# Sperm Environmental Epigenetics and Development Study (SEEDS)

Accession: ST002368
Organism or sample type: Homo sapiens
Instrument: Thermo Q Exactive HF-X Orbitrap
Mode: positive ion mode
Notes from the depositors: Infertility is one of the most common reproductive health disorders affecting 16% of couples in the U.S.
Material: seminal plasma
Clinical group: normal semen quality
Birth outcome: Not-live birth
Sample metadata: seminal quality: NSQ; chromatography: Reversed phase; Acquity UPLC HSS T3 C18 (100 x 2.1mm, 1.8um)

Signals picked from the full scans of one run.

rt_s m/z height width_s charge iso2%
380 880.4279 9.0e5 9 - -
381 712.9756 1.0e6 12 - -
381 712.7744 1.0e6 12 - -
381 135.0441 9.9e5 21 - -
384 348.2378 5.7e6 6 - -
384 565.4815 2.0e6 6 - -
384 481.5229 1.8e6 5 - -
384 481.7737 1.6e6 5 - -
384 603.4741 1.5e6 8 - -
384 565.6824 1.4e6 6 - -
384 706.8512 1.4e6 8 - -
384 209.0784 1.3e6 11 - -
384 565.2810 1.1e6 8 - -
386 245.1859 1.0e7 5 - -
386 511.7392 7.6e6 6 - -
386 511.4884 6.8e6 6 - -
386 681.9835 2.9e6 8 - -
386 723.9681 2.2e6 9 - -
386 706.6005 1.0e6 6 - -
386 724.3695 9.6e5 8 - -
386 770.8887 9.3e5 16 - -
387 139.0730 1.9e7 33 - -
387 342.1714 8.2e6 11 2 -
387 421.3059 4.6e6 6 1 -
387 171.0992 3.7e6 19 - -
387 486.0256 2.3e6 5 - -
387 486.2764 2.0e6 6 - -
387 181.0287 1.1e6 215 - -
387 185.0421 1.0e6 64 - -
389 650.6635 1.4e7 5 - -
389 650.9978 6.9e6 5 - -
389 260.1855 3.2e6 6 - -
389 482.0268 2.5e6 5 - -
390 479.3116 2.1e7 5 - -
390 640.0565 1.9e6 5 - -
392 710.1539 1.0e6 6 - -
392 710.3540 9.7e5 11 - -
393 621.3185 2.3e7 5 - -
393 621.5190 1.9e7 5 - -
393 776.1459 1.8e7 5 2 -
393 621.7195 1.1e7 5 - -
393 621.9201 4.5e6 5 - -
393 637.0557 9.0e5 17 - -
395 302.1959 2.3e6 6 - -
395 698.5545 1.2e6 5 - -
395 363.7162 1.2e6 6 - -
395 698.3540 9.0e5 6 - -
397 682.3325 5.3e6 5 - -
400 655.9786 1.4e7 6 3 -
400 636.6537 5.2e6 6 3 -
400 681.3312 3.3e6 8 2 -
400 165.0886 2.4e6 13 - -
400 488.2756 1.8e6 13 - -
401 481.3272 2.7e7 6 - -
401 683.6015 1.8e7 5 - -
401 683.3509 1.2e7 5 2 -
401 546.8820 6.0e6 5 - -
401 85.0284 2.0e6 8 - -
401 640.5597 1.4e6 29 - -
401 223.0940 1.0e6 8 - -
401 640.8107 9.4e5 13 - -
403 196.0029 1.4e7 77 1 -
403 166.9849 9.7e6 80 - -
403 612.3347 3.5e6 8 - -
403 83.0216 1.8e6 50 - -
403 122.9750 1.2e6 39 - -
405 486.0256 5.7e6 9 2 -
405 612.5854 4.3e6 8 - -
405 215.1253 2.4e6 6 - -
405 153.0339 1.4e6 199 - -
406 120.0808 8.7e6 5 - -
406 482.2772 1.6e6 5 - -
406 482.0263 1.5e6 11 - -
408 490.2911 2.3e6 8 - -
408 715.7603 2.1e6 6 - -
408 715.9612 1.8e6 6 - -
408 716.1614 1.6e6 10 - -
408 776.6413 1.3e6 8 2 -
408 716.3619 1.2e6 10 - -
408 621.7148 8.6e5 8 - -
409 647.3253 2.7e7 5 3 -
409 776.3887 1.7e7 6 1 -
409 555.1374 1.6e7 6 - -
409 777.1904 1.5e7 6 - -
409 554.9940 1.4e7 5 - -
409 647.8266 1.4e7 5 - -
409 647.1583 1.3e7 5 - -
409 555.2805 1.3e7 9 - -
409 506.2861 1.1e7 6 - -
409 554.8507 7.4e6 5 - -
409 555.4238 7.1e6 6 - -
409 485.8708 4.7e6 5 - -
409 555.5667 3.7e6 5 - -
409 485.9961 3.5e6 5 - -
409 485.7458 2.7e6 6 - -
409 485.6200 1.6e6 5 - -
409 207.0991 7.8e5 13 - -
411 339.1775 8.5e6 5 - -
411 486.5292 4.9e6 6 2 -
411 263.1639 4.8e6 5 - -
